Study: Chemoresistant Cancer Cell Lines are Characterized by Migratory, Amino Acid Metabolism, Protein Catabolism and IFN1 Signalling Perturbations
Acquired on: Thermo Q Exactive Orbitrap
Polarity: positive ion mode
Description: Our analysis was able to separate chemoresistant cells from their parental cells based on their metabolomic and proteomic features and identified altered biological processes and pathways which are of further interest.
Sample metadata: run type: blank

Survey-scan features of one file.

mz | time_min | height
277.1992 | 5.08 | 4.8e5
507.7110 | 5.08 | 4.0e5
421.0546 | 5.10 | 5.7e5
461.6845 | 5.10 | 4.3e5
88.0756 | 5.10 | 4.2e5
145.0088 | 5.11 | 5.6e5
279.1593 | 5.11 | 5.1e5
331.7240 | 5.11 | 4.4e5
193.0950 | 5.13 | 5.0e5
123.0551 | 5.14 | 4.8e5
217.1074 | 5.14 | 4.1e5
418.2908 | 5.16 | 7.7e5
194.1175 | 5.16 | 4.7e5
90.0914 | 5.17 | 5.3e5
144.9575 | 5.19 | 1.2e6
428.2759 | 5.19 | 4.7e5
287.8151 | 5.20 | 6.4e5
146.9559 | 5.23 | 6.8e5
326.8231 | 5.23 | 5.4e5
144.1053 | 5.26 | 9.4e5
145.8670 | 5.26 | 9.3e5
103.9507 | 5.26 | 5.4e5
184.1331 | 5.28 | 9.0e5
249.1848 | 5.28 | 5.2e5
146.9737 | 5.29 | 8.5e5
145.0451 | 5.29 | 7.9e5
680.5718 | 5.29 | 7.7e5
349.2646 | 5.29 | 7.5e5
233.8215 | 5.29 | 4.1e5
150.1124 | 5.31 | 6.2e5
239.1387 | 5.31 | 5.7e5
123.0551 | 5.31 | 5.4e5
145.0115 | 5.32 | 5.8e5
376.7476 | 5.32 | 4.6e5
277.2293 | 5.32 | 3.7e5
88.0756 | 5.34 | 5.4e5
209.1651 | 5.34 | 5.2e5
129.1023 | 5.35 | 5.5e5
217.1072 | 5.35 | 4.0e5
331.2535 | 5.37 | 7.9e5
133.9596 | 5.37 | 5.2e5
142.0859 | 5.37 | 4.8e5
145.8715 | 5.38 | 5.9e5
235.9377 | 5.40 | 9.3e5
461.6837 | 5.40 | 7.6e5
212.1057 | 5.40 | 5.8e5
146.9595 | 5.41 | 1.3e6
146.9960 | 5.41 | 1.2e6
194.1173 | 5.43 | 4.2e5
600.4053 | 5.46 | 4.4e5
146.9643 | 5.47 | 7.3e5
131.1178 | 5.47 | 6.1e5
702.4961 | 5.47 | 5.7e5
139.0502 | 5.49 | 4.5e5
682.5743 | 5.50 | 8.0e5
149.0131 | 5.50 | 5.0e5
233.9610 | 5.50 | 4.5e5
106.9571 | 5.52 | 4.3e5
508.7061 | 5.54 | 1.0e6
224.1280 | 5.55 | 7.8e5
428.2757 | 5.55 | 5.8e5
145.0095 | 5.55 | 4.8e5
121.9626 | 5.55 | 2.9e5
202.1439 | 5.57 | 1.0e6
589.6454 | 5.58 | 9.8e5
336.1806 | 5.58 | 5.6e5
100.1121 | 5.58 | 5.5e5
209.1649 | 5.58 | 5.2e5
376.7479 | 5.60 | 4.8e5
332.1220 | 5.61 | 4.2e5
329.8450 | 5.63 | 5.4e5
505.7123 | 5.64 | 9.3e5
233.9240 | 5.64 | 9.2e5
129.9579 | 5.64 | 4.7e5
103.9505 | 5.66 | 6.8e5
326.8233 | 5.67 | 6.1e5
277.2291 | 5.69 | 6.8e5
172.1164 | 5.69 | 3.9e5
144.9204 | 5.70 | 7.1e5
511.6776 | 5.73 | 7.8e5
144.9175 | 5.73 | 6.6e5
146.9587 | 5.75 | 8.5e5
146.9351 | 5.75 | 7.2e5
340.7389 | 5.75 | 6.2e5
331.7243 | 5.75 | 4.2e5
279.1591 | 5.76 | 4.8e5
171.1490 | 5.76 | 4.7e5
419.0565 | 5.76 | 4.2e5
356.2794 | 5.78 | 6.9e5
698.5458 | 5.78 | 3.7e5
144.1028 | 5.79 | 1.2e6
147.0026 | 5.79 | 1.1e6
145.8691 | 5.79 | 9.8e5
349.2648 | 5.79 | 6.0e5
145.0470 | 5.79 | 5.7e5
597.6382 | 5.81 | 5.0e5
249.1847 | 5.81 | 4.6e5
146.9576 | 5.82 | 1.1e6
233.9241 | 5.82 | 9.6e5
418.7768 | 5.82 | 6.8e5
233.8684 | 5.82 | 5.3e5
250.1185 | 5.82 | 4.2e5
147.0257 | 5.85 | 8.3e5
193.0945 | 5.85 | 4.9e5
336.1806 | 5.85 | 4.0e5
100.1121 | 5.85 | 3.7e5
233.9393 | 5.87 | 1.0e6
724.5692 | 5.87 | 6.9e5
146.9630 | 5.88 | 1.2e6
501.7163 | 5.88 | 4.8e5
332.1222 | 5.90 | 5.3e5
123.0551 | 5.94 | 6.0e5
106.9570 | 5.94 | 4.2e5
235.9377 | 5.96 | 8.6e5
463.6817 | 5.96 | 5.5e5
376.7476 | 5.96 | 4.8e5
233.9534 | 5.96 | 4.3e5
146.9996 | 5.97 | 1.1e6
418.2909 | 5.97 | 5.8e5
150.1124 | 5.99 | 5.1e5
244.7905 | 5.99 | 4.2e5
499.4057 | 6.00 | 6.2e5
194.1177 | 6.00 | 6.1e5
224.1281 | 6.02 | 6.3e5
118.0829 | 6.02 | 3.0e5
313.1748 | 6.03 | 3.5e5
331.7247 | 6.05 | 5.5e5
233.9392 | 6.07 | 9.5e5
326.8230 | 6.07 | 5.2e5
233.9240 | 6.10 | 9.5e5
227.1875 | 6.10 | 6.8e5
172.1163 | 6.10 | 5.4e5
332.1222 | 6.10 | 5.0e5
256.0589 | 6.13 | 5.7e5
235.9524 | 6.14 | 4.6e5
421.0547 | 6.14 | 4.3e5
401.2471 | 6.14 | 4.3e5
428.2765 | 6.16 | 6.5e5
249.1849 | 6.16 | 6.0e5
150.1124 | 6.16 | 5.1e5
194.8940 | 6.16 | 4.5e5
145.0086 | 6.19 | 1.0e6
461.6845 | 6.19 | 6.6e5
147.0051 | 6.20 | 5.2e5
326.8230 | 6.22 | 6.1e5
129.9579 | 6.22 | 4.4e5
100.1120 | 6.23 | 5.3e5
171.1491 | 6.23 | 4.5e5
146.9607 | 6.28 | 1.1e6
351.7516 | 6.28 | 9.2e5
151.0967 | 6.28 | 5.9e5
146.9643 | 6.32 | 8.2e5
340.2170 | 6.32 | 7.0e5
329.8453 | 6.32 | 6.0e5
682.5195 | 6.32 | 5.5e5
233.9539 | 6.32 | 5.2e5
331.2541 | 6.35 | 9.8e5
171.1490 | 6.35 | 5.3e5
158.1540 | 6.35 | 4.7e5
698.5438 | 6.35 | 4.4e5
513.6744 | 6.38 | 4.9e5
118.0828 | 6.38 | 3.3e5
418.7764 | 6.40 | 5.0e5
100.1117 | 6.40 | 4.4e5
501.7151 | 6.40 | 4.4e5
428.2752 | 6.40 | 4.0e5
144.9275 | 6.41 | 7.1e5
724.5688 | 6.41 | 6.6e5
209.1649 | 6.41 | 6.0e5
405.1998 | 6.43 | 6.2e5
277.2294 | 6.43 | 5.9e5
279.1591 | 6.43 | 5.7e5
145.8672 | 6.43 | 4.7e5
144.9386 | 6.44 | 1.2e6
129.9582 | 6.44 | 4.8e5
300.2030 | 6.46 | 5.2e5
139.0501 | 6.46 | 5.0e5
193.0946 | 6.49 | 4.5e5
103.9503 | 6.49 | 4.2e5
233.9241 | 6.50 | 1.1e6
336.1804 | 6.52 | 5.1e5
164.9816 | 6.56 | 5.6e5
113.0710 | 6.56 | 3.4e5
233.9600 | 6.58 | 6.6e5
698.5444 | 6.58 | 6.1e5
332.1219 | 6.58 | 5.8e5
235.8741 | 6.58 | 5.4e5
249.1848 | 6.58 | 5.2e5
461.6833 | 6.58 | 3.8e5
513.6751 | 6.60 | 4.7e5
217.1073 | 6.60 | 4.6e5
133.9598 | 6.60 | 3.0e5
420.7459 | 6.61 | 6.0e5
194.0845 | 6.63 | 4.7e5
239.1390 | 6.64 | 8.5e5
146.9643 | 6.66 | 8.5e5
233.9538 | 6.67 | 7.7e5
348.7726 | 6.67 | 7.4e5
326.8231 | 6.67 | 6.2e5
146.0828 | 6.67 | 3.7e5
